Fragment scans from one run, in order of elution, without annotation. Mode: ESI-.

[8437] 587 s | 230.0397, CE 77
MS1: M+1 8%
[
61.9885; 100
83.0551; 6
127.0518; 8
145.0622; 14
]

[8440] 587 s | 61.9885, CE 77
[
45.9935; 7
61.9885; 100
]

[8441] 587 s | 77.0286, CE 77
[
68.0152; 1
77.0286; 100
]

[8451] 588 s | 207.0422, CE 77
[
46.8261; 4
52.1582; 4
55.6387; 4
61.9884; 100
69.1123; 4
75.2690; 4
76.0318; 8
122.0648; 11
156.5806; 4
]

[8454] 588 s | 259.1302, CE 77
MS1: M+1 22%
[
86.2417; 31
112.7557; 29
117.7610; 27
130.0876; 100
157.6743; 28
195.6554; 30
]

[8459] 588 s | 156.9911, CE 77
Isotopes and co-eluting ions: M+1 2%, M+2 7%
[
59.0139; 100
64.6693; 5
83.5047; 5
99.1649; 5
111.7635; 6
141.4392; 6
]

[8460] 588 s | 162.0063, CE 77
[
41.4381; 4
57.8706; 3
58.5239; 3
61.9885; 100
79.4847; 3
102.4603; 4
118.1282; 3
123.7195; 3
155.2809; 4
]

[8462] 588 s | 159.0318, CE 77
[
59.0141; 19
61.9885; 73
77.0286; 100
99.9260; 9
114.9494; 5
116.9288; 19
140.1636; 4
]

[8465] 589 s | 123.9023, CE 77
[
57.0103; 7
66.6852; 6
98.9884; 6
123.9023; 100
]

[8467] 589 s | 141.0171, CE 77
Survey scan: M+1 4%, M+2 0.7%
[
59.0140; 100
]

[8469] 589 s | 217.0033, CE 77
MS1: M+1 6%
[
53.3489; 4
59.0139; 100
59.0977; 3
66.4985; 3
82.5420; 4
89.5449; 3
138.6448; 3
174.9929; 31
217.0022; 4
]

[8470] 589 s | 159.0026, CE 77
[
59.0140; 16
61.9885; 62
77.0287; 100
99.9262; 14
114.9497; 7
116.9290; 17
126.8877; 3
]

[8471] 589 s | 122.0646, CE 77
[
41.0360; 4
61.9884; 30
76.0316; 100
94.0303; 5
122.0650; 24
]

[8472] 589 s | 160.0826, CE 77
[
74.0159; 16
85.0593; 15
98.0630; 57
106.9966; 12
115.0892; 16
143.0565; 35
160.0826; 100
]

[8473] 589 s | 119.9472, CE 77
[
61.9885; 100
75.9135; 5
76.9701; 7
110.0722; 5
]

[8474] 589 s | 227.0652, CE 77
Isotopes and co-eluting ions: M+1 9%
[
86.9865; 17
94.1131; 13
127.0521; 53
145.0618; 100
]

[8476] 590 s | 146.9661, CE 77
[
45.9936; 4
61.9885; 100
146.9667; 1
]

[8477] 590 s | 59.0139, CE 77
[
53.7276; 24
59.0140; 100
]

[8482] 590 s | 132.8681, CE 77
[
59.7427; 5
73.3153; 5
73.4141; 6
89.9121; 6
126.2073; 6
132.8681; 100
]

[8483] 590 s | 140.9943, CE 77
[
59.0140; 100
]

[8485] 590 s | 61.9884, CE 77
[
45.9935; 7
61.9885; 100
]

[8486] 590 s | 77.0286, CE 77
[
43.2628; 2
70.1181; 2
77.0287; 100
]

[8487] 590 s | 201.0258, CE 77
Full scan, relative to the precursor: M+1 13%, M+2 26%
[
59.0139; 100
77.8834; 2
157.0363; 8
185.0499; 2
201.0257; 6
]

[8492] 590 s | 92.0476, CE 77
[
45.0446; 10
51.9736; 11
53.0076; 10
65.0147; 16
81.1100; 10
92.0479; 100
]

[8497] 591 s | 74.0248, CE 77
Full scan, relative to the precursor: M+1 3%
[
67.9123; 3
74.0249; 100
]

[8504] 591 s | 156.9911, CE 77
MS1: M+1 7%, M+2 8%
[
42.0043; 4
59.0140; 100
71.7750; 4
135.6074; 4
]

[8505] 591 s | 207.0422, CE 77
[
61.9885; 100
76.0315; 9
80.9842; 7
122.0649; 10
145.9537; 7
]

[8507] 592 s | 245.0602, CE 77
[
61.9884; 61
145.0629; 10
157.8984; 7
160.0825; 100
]

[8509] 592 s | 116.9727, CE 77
[
59.0138; 64
73.0300; 72
99.9262; 100
108.1245; 70
]

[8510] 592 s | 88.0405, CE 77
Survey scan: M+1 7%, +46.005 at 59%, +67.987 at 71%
[
41.5603; 13
88.0406; 100
]

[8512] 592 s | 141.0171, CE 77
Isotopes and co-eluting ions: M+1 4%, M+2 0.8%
[
59.0140; 100
]

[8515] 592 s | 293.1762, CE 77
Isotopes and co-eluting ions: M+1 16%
[
220.1465; 61
221.1550; 100
232.1265; 12
236.1059; 48
]

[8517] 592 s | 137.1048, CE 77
[
73.0870; 11
76.1045; 10
94.9808; 15
108.9691; 9
117.0511; 9
137.1047; 100
]

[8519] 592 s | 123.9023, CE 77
[
49.3436; 7
123.9022; 100
]

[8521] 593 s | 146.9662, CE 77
[
45.9935; 4
61.9885; 100
146.9668; 1
]

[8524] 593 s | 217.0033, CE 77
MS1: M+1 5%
[
59.0140; 100
61.9036; 3
174.9927; 25
217.0027; 6
]

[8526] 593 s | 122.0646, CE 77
[
61.9885; 53
76.0316; 100
94.0297; 8
122.0649; 23
]

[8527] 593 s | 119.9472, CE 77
[
42.3672; 5
49.1349; 4
51.5885; 5
55.1996; 5
61.9885; 100
63.1565; 4
88.9499; 5
]

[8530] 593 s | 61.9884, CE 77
[
45.9935; 6
61.9885; 100
]

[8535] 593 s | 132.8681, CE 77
[
45.4879; 5
61.6495; 5
82.1830; 5
84.3902; 4
95.8114; 5
97.8240; 5
103.9825; 5
106.5679; 5
111.5572; 5
117.3142; 5
122.9256; 5
132.8681; 100
]

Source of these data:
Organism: Escherichia coli
Instrument: Thermo Orbitrap Exploris 240
Preparation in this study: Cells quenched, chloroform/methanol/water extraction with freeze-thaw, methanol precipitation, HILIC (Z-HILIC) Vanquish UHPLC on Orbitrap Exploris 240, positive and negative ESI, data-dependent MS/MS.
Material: bacterial cell pellet
Dose: 4x MIC
Strain: clinical isolate
Time: 4 h
Project: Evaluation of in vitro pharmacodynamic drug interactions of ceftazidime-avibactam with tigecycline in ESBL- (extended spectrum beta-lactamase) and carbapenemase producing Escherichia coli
